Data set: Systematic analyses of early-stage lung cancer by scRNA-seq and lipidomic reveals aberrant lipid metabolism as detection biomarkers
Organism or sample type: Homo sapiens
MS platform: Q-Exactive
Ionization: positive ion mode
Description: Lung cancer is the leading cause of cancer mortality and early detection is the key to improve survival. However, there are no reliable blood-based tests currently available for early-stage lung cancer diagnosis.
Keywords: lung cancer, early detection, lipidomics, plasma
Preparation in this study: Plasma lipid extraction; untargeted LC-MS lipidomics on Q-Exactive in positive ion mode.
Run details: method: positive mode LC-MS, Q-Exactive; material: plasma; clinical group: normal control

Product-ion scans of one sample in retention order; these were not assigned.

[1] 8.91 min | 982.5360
| mass | Height |
| :--- | :--- |
| 86.0972 | 0.23 |
| 91.9285 | 0.05 |
| 125.0004 | 0.12 |
| 184.0738 | 1.00 |
| 185.0771 | 0.05 |
| 198.0896 | 0.04 |
| 982.5304 | 0.09 |

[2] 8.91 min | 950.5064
| mass | Height |
| :--- | :--- |
| 86.0972 | 0.21 |
| 125.0002 | 0.13 |
| 184.0739 | 1.00 |
| 185.0776 | 0.07 |
| 198.0896 | 0.08 |
| 914.5216 | 0.05 |
| 950.4997 | 0.16 |

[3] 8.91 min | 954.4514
| mass | Height |
| :--- | :--- |
| 86.0972 | 0.26 |
| 125.0002 | 0.14 |
| 184.0738 | 1.00 |
| 185.0772 | 0.08 |
| 198.0891 | 0.06 |
| 954.4502 | 0.26 |

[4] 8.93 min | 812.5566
| mass | Height |
| :--- | :--- |
| 86.0971 | 0.14 |
| 91.9309 | 0.10 |
| 125.0004 | 0.08 |
| 184.0736 | 1.00 |
| 185.0769 | 0.04 |
| 812.5541 | 0.09 |

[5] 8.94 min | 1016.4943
| mass | Height |
| :--- | :--- |
| 86.0973 | 0.26 |
| 125.0001 | 0.14 |
| 184.0738 | 1.00 |
| 198.0895 | 0.07 |
| 1016.4940 | 0.28 |

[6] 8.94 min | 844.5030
| mass | Height |
| :--- | :--- |
| 59.0613 | 0.04 |
| 86.0972 | 0.18 |
| 125.0002 | 0.11 |
| 184.0739 | 1.00 |
| 844.5014 | 0.14 |

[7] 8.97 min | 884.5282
| mass | Height |
| :--- | :--- |
| 86.0972 | 0.26 |
| 125.0003 | 0.11 |
| 184.0739 | 1.00 |
| 185.0780 | 0.04 |

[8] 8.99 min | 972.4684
| mass | Height |
| :--- | :--- |
| 86.0971 | 0.23 |
| 91.9330 | 0.08 |
| 125.0001 | 0.11 |
| 184.0739 | 1.00 |
| 185.0776 | 0.07 |

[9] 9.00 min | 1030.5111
| mass | Height |
| :--- | :--- |
| 86.0971 | 0.25 |
| 125.0001 | 0.12 |
| 184.0738 | 1.00 |
| 198.0901 | 0.06 |
| 1030.5023 | 0.32 |

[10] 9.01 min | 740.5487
| mass | Height |
| :--- | :--- |
| 59.0613 | 0.04 |
| 88.1128 | 1.00 |
| 91.9311 | 0.11 |
| 282.2795 | 0.14 |

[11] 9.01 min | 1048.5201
| mass | Height |
| :--- | :--- |
| 86.0973 | 0.22 |
| 125.0002 | 0.15 |
| 184.0738 | 1.00 |
| 185.0770 | 0.05 |
| 1048.5270 | 0.24 |

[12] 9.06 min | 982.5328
| mass | Height |
| :--- | :--- |
| 86.0972 | 0.25 |
| 125.0001 | 0.13 |
| 184.0738 | 1.00 |
| 185.0773 | 0.05 |
| 982.5319 | 0.11 |
